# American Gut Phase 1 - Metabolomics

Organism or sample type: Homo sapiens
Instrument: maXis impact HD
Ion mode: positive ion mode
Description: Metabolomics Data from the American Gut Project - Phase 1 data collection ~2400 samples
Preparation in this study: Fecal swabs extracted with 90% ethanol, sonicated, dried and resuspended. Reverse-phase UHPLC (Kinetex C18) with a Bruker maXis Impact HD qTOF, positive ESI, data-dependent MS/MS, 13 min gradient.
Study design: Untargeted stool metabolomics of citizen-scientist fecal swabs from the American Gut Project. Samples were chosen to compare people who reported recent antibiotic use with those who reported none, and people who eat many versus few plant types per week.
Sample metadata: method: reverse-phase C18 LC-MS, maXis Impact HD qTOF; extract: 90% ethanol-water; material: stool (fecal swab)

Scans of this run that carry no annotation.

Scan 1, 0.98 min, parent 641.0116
179.031;222
232.934;361
332.887;305
388.080;416
400.990;361
424.926;333
471.976;236
519.969;305
531.056;250
576.737;430
583.054;236
602.014;999

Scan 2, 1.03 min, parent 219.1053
126.997;169
158.049;208
176.933;154
184.100;131
194.934;177
199.949;184
202.109;192
217.106;999
219.109;538

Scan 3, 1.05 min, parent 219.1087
154.078;298
170.912;298
176.907;324
177.061;324
186.928;337
196.921;584
217.103;999
219.111;805

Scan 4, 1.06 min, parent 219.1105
126.044;197
142.016;162
143.995;120
147.082;141
154.944;127
192.974;120
194.947;176
194.991;197
217.105;999
219.109;647

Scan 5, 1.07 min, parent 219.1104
113.961;131
141.001;191
161.057;126
176.925;164
176.985;202
194.948;186
200.090;104
217.108;999
219.110;338

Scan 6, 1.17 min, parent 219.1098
97.007;187
118.966;258
136.940;226
148.060;336
160.916;148
176.933;164
178.934;164
216.009;250
217.106;897
219.106;999

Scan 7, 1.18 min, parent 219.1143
130.051;175
171.958;146
173.987;233
187.147;190
200.088;117
201.029;241
204.934;314
212.955;160
214.927;204
217.071;131
217.102;999

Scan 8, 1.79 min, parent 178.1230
84.960;33
91.054;106
119.048;63
138.979;43
139.979;36
149.009;35
178.124;999

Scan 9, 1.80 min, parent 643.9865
162.057;381
246.925;563
278.100;327
374.834;436
413.139;436
437.008;381
464.865;436
501.989;327
525.275;454
529.125;363
560.239;363
564.505;454
586.593;327
589.034;381
602.020;327
620.989;545
641.000;999
641.499;981

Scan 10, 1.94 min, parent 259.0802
124.894;161
130.057;226
133.085;242
169.018;161
170.096;210
177.003;250
196.923;218
199.019;242
222.131;177
236.005;242
240.146;258
252.978;201
259.078;999

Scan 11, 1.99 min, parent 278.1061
100.991;100
153.057;72
189.111;53
191.069;44
193.060;66
201.064;66
207.057;66
214.922;55
228.044;66
229.915;72
233.076;86
250.098;66
254.945;69
259.100;53
259.888;69
275.036;50
276.115;999
278.109;80

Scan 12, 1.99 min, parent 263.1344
138.124;21
165.008;23
261.130;999
263.138;262

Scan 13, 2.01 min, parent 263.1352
261.130;999
263.136;314

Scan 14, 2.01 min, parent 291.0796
86.096;135
130.053;91
146.978;78
163.022;91
172.002;105
199.079;95
212.073;88
221.066;101
231.085;81
232.086;125
256.940;81
263.118;128
265.095;81
265.133;84
280.932;105
285.266;111
289.088;999
291.083;412

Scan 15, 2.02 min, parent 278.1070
116.071;69
145.021;98
152.943;76
163.070;109
169.933;73
193.032;80
205.035;134
209.020;80
213.923;84
218.112;109
262.071;98
270.128;98
272.059;91
276.114;999
278.103;382

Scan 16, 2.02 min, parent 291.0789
97.010;56
115.941;74
127.113;64
151.032;56
160.989;69
167.078;53
174.960;58
177.989;86
217.109;69
221.074;66
223.093;76
229.037;81
230.213;58
238.861;66
246.002;56
285.937;58
289.089;999
291.083;707

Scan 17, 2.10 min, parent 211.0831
105.032;73
107.070;61
127.070;38
154.063;264
155.065;71
167.964;63
184.122;77
192.070;50
196.053;117
204.981;96
211.081;999

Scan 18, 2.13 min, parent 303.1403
86.095;92
117.051;78
140.988;75
157.090;63
191.926;81
245.119;46
260.129;81
260.217;112
269.112;55
273.106;95
283.073;109
301.206;81
303.142;999

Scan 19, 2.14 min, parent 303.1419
130.037;56
134.992;47
159.031;68
189.109;52
192.883;52
208.096;43
215.047;43
224.999;70
262.072;54
273.091;113
274.964;61
278.064;50
301.259;93
303.144;999

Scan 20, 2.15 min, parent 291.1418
89.062;65
111.048;65
209.992;51
219.039;76
228.829;45
251.008;76
259.118;356
260.115;42
264.044;67
289.160;51
291.142;999

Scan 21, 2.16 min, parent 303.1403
107.083;58
125.101;82
126.092;60
130.071;60
149.057;71
153.063;49
205.047;62
207.053;76
208.093;47
219.896;69
232.956;54
267.116;71
283.033;65
287.053;54
293.919;71
297.026;54
301.166;112
303.140;999

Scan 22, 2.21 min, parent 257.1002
89.063;85
116.071;69
140.069;107
198.097;62
199.018;46
230.979;50
231.054;41
235.996;41
239.151;69
257.100;999

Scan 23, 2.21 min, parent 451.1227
140.067;71
151.033;60
172.098;104
181.017;66
227.082;57
272.076;52
294.875;55
328.888;68
341.224;60
364.105;145
371.163;107
378.082;60
392.814;79
400.973;90
403.096;68
432.144;57
448.194;63
451.126;999

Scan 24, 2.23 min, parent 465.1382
99.045;113
183.090;61
195.097;58
217.032;82
221.074;61
225.013;82
266.108;119
267.073;61
321.122;67
327.134;58
329.959;165
337.046;86
372.092;177
381.049;73
415.006;64
462.173;79
462.271;64
465.142;999

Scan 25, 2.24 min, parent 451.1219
110.897;80
168.975;70
199.095;57
232.943;67
246.114;61
261.062;80
266.113;93
290.985;73
331.178;150
367.169;93
392.913;67
402.866;73
413.388;73
431.078;61
433.104;89
433.192;61
449.198;67
451.124;999

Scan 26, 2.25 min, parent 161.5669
104.031;285
119.004;412
126.046;999
134.060;198
135.048;222
139.053;674
139.984;182
148.059;944
150.050;198

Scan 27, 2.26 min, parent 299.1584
89.060;302
103.037;30
133.086;279
177.111;128
239.149;20
283.176;999
284.179;65

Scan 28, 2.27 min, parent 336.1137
123.073;211
163.031;471
164.108;260
177.016;252
177.041;203
183.069;260
185.084;309
190.037;211
191.045;244
212.074;203
240.097;236
251.085;536
274.969;219
277.100;301
317.119;211
319.140;252
334.117;999
336.116;674

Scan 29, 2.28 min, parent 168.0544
84.960;154
118.940;27
125.986;39
126.046;40
133.084;64
139.024;32
139.052;45
146.040;44
148.058;47
149.007;45
149.026;54
150.972;44
152.068;28
153.094;34
155.046;126
163.027;40
168.056;999

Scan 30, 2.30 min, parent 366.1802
100.987;64
116.987;67
141.075;105
145.020;67
184.926;67
203.033;71
207.056;140
216.175;64
233.072;69
251.075;62
269.108;69
307.039;76
321.128;245
324.072;64
345.164;76
347.169;999
348.173;169
366.182;564

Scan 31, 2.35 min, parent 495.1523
113.050;48
142.938;43
170.070;43
234.116;53
269.160;46
348.092;46
360.710;64
375.199;131
392.248;46
396.017;48
397.102;50
416.000;45
428.505;83
435.182;43
477.193;46
493.145;177
493.216;59
495.151;999

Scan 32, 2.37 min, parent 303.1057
105.040;62
113.059;73
149.070;84
157.088;89
221.010;76
225.015;81
226.885;79
231.081;292
232.124;60
239.045;84
243.063;57
261.081;51
273.156;49
277.046;70
285.184;65
301.096;92
301.126;119
303.106;999

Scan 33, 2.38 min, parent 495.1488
140.069;39
151.038;45
164.931;37
167.014;39
186.091;54
195.074;58
287.145;62
322.797;34
325.357;34
375.206;72
376.215;57
389.814;43
395.184;45
398.801;45
454.062;34
493.231;39
493.305;37
495.147;999

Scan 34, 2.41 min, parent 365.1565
319.136;35
363.162;999
365.158;533

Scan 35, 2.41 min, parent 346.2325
89.059;450
90.064;27
133.086;461
134.089;53
177.112;178
221.138;33
239.150;40
283.175;54
327.201;999
328.204;280
329.209;36
344.231;58

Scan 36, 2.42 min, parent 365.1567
305.155;83
306.161;28
363.162;999
365.158;398

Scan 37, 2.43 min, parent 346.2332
89.060;488
90.064;30
133.086;439
134.088;41
177.112;177
178.115;24
221.138;51
239.150;26
283.173;41
327.201;999
328.205;293
329.205;48
344.229;63

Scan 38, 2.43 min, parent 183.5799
91.023;43
119.003;39
126.046;177
139.051;241
141.158;37
141.966;54
145.018;71
159.966;146
160.968;36
161.012;41
161.065;999
163.029;186
164.030;134
181.036;139
181.132;37

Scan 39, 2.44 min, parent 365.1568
305.157;137
363.162;999
365.160;119

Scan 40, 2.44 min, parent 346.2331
89.060;528
90.063;24
133.086;438
134.088;38
177.112;200
178.116;24
221.139;32
239.146;31
283.173;22
327.201;999
328.205;328
329.205;47
344.228;53

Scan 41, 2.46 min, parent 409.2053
169.050;21
189.043;24
205.009;33
214.994;21
218.143;27
251.098;25
277.106;43
304.091;22
315.137;21
321.125;26
341.236;19
365.158;38
391.046;27
391.195;370
392.198;73
393.203;22
407.186;28
409.204;999

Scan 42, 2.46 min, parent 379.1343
119.983;30
127.044;46
145.017;31
163.030;63
181.036;28
233.070;35
261.138;45
277.094;64
287.909;48
319.137;193
322.152;35
325.118;34
335.135;31
366.999;30
377.046;34
377.142;999
377.223;30
379.130;441

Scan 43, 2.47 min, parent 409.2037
175.095;34
201.091;32
212.120;27
254.994;24
273.011;23
309.025;23
324.068;22
324.908;25
339.235;28
339.827;34
349.232;35
365.145;112
391.196;313
392.202;107
392.797;23
407.185;134
407.702;37
409.203;999

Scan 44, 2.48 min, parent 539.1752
128.066;48
168.090;38
303.135;38
310.853;42
364.075;37
385.442;37
419.227;146
437.239;92
459.398;42
476.032;45
493.470;42
507.491;43
523.248;59
523.316;37
530.845;37
537.160;51
537.212;37
539.174;999

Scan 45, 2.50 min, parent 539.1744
89.061;32
109.004;22
153.029;23
171.108;21
279.740;22
331.173;36
375.198;22
391.187;25
419.225;152
420.236;30
438.249;22
440.247;36
459.213;35
487.042;27
501.039;30
523.276;39
537.169;26
539.174;999

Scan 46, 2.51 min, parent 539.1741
109.004;75
124.998;36
133.085;47
166.999;36
201.064;45
273.847;62
291.241;40
340.210;42
409.101;41
419.223;131
462.295;41
484.762;45
510.020;46
523.247;46
524.257;50
536.182;71
537.112;47
539.174;999

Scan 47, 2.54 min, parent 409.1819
363.163;27
407.188;999
409.184;429

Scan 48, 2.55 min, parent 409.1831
349.183;70
407.189;999
409.186;441

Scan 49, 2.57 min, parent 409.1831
349.184;135
407.189;999
409.185;210

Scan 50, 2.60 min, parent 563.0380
89.051;33
117.070;29
133.102;29
159.116;31
178.123;28
271.030;43
283.129;35
293.015;999
294.023;178
295.009;44
311.022;37
347.952;33
383.983;34
443.051;28
481.264;430
482.256;151
483.278;51
502.034;32

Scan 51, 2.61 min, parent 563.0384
159.116;59
246.026;43
292.116;47
292.973;93
293.014;999
294.015;201
295.014;236
295.158;56
296.072;59
311.031;59
383.079;49
423.085;52
452.456;73
481.262;979
482.259;165
483.141;49
483.247;90
503.415;43

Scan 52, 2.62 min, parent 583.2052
79.056;88
113.064;104
133.080;94
176.146;132
197.052;88
271.161;88
287.156;91
311.148;107
313.158;170
313.232;94
381.116;91
406.190;97
448.197;107
463.250;276
493.125;94
567.282;113
581.226;138
583.201;999

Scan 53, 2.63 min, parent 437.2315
87.049;13
89.061;13
213.040;10
219.016;13
249.116;11
264.167;11
274.016;11
281.114;11
310.783;11
321.937;15
324.925;12
344.990;13
367.965;12
377.106;12
418.167;12
428.743;12
435.220;109
437.235;999

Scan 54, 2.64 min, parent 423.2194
155.015;92
159.062;80
161.095;63
165.123;72
191.099;109
200.044;69
217.107;74
222.117;69
223.111;69
271.042;72
281.102;66
283.094;80
295.994;74
363.172;149
390.656;80
391.186;77
421.170;819
423.220;999

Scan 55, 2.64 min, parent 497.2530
134.107;82
175.150;99
189.045;80
233.080;99
261.127;62
277.091;64
293.013;76
297.053;69
348.160;60
381.042;69
436.965;69
453.196;128
454.206;85
479.250;135
481.229;71
495.206;110
495.243;332
497.257;999

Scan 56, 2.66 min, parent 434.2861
89.059;292
133.086;348
177.112;195
221.138;65
265.165;28
327.201;29
371.226;30
415.254;999
416.258;230
417.259;47
432.280;317

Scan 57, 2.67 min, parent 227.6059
119.005;68
126.044;150
139.049;243
145.018;92
148.055;110
152.061;340
158.897;80
161.066;961
163.028;295
174.072;200
183.079;643
183.962;77
189.043;321
196.080;93
205.092;999
207.055;614
218.101;105
225.069;72

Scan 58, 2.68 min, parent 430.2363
87.044;26
89.060;398
103.039;27
133.086;376
177.112;169
221.138;53
265.164;26
309.190;20
327.202;27
371.227;40
415.254;999
416.257;123

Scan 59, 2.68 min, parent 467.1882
96.042;49
220.110;48
222.011;44
245.049;48
249.039;56
259.093;58
275.109;80
333.189;56
335.164;67
337.092;73
351.393;44
363.145;52
364.883;56
389.195;55
395.141;44
407.182;81
465.194;999
467.182;374

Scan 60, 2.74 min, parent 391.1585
129.016;59
177.062;70
183.097;68
229.048;59
262.128;89
267.862;77
271.932;59
274.131;136
301.065;65
319.132;173
333.111;70
348.694;68
359.152;65
362.954;63
370.018;75
373.178;61
389.174;70
391.160;999

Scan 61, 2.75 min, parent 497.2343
495.242;999
497.236;732

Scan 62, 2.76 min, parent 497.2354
495.242;999
497.237;759

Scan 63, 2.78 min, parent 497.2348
437.235;64
495.241;999
497.236;356

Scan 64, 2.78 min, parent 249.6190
145.019;69
152.060;108
161.064;323
163.029;292
175.090;55
176.081;61
183.074;161
189.045;222
197.087;59
205.068;133
205.090;473
207.055;315
211.048;83
218.094;59
225.061;229
227.105;999
228.101;55
233.070;312

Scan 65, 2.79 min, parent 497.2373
437.237;98
438.236;32
495.241;999
497.239;141

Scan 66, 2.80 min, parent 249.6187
89.052;144
145.016;179
148.059;76
161.066;398
163.026;187
181.039;128
183.079;134
197.102;64
205.089;111
207.052;224
219.994;64
225.071;64
227.105;999
228.107;72
233.075;103
234.074;89
246.925;76
248.094;72

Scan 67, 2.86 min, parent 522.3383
87.044;27
89.060;347
133.086;370
134.089;22
177.112;195
221.138;75
265.164;42
309.191;32
415.253;22
459.281;25
503.306;999
504.309;220
505.311;45
520.333;919
522.338;46

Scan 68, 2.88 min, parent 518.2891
87.044;33
89.060;451
103.038;29
133.086;454
134.089;23
175.096;20
177.112;213
221.138;54
265.165;36
309.191;23
415.253;24
459.278;30
503.306;999
504.309;154

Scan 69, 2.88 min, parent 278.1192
152.060;134
160.043;252
168.052;145
196.083;220
203.074;130
204.072;142
205.016;161
205.041;181
205.089;173
207.058;169
212.089;142
227.097;201
235.091;201
249.039;268
251.082;287
257.101;153
260.035;134
278.123;999

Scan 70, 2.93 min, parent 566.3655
87.044;25
89.059;282
133.086;286
177.112;129
221.138;44
265.165;25
547.333;665
548.336;172
549.337;40
564.359;999
566.365;56

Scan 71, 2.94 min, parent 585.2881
583.295;756
585.288;999

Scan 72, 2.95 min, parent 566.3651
87.044;21
89.060;269
133.086;298
134.089;20
177.112;124
221.138;45
265.165;24
309.192;21
547.332;603
548.336;165
549.340;38
564.359;999
566.365;61

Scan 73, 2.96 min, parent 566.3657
87.044;36
89.060;368
133.086;382
177.112;145
221.138;46
265.165;30
309.191;21
547.332;657
548.335;159
549.339;41
564.359;999
566.365;59

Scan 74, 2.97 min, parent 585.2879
525.287;83
526.288;28
583.293;999
585.292;196
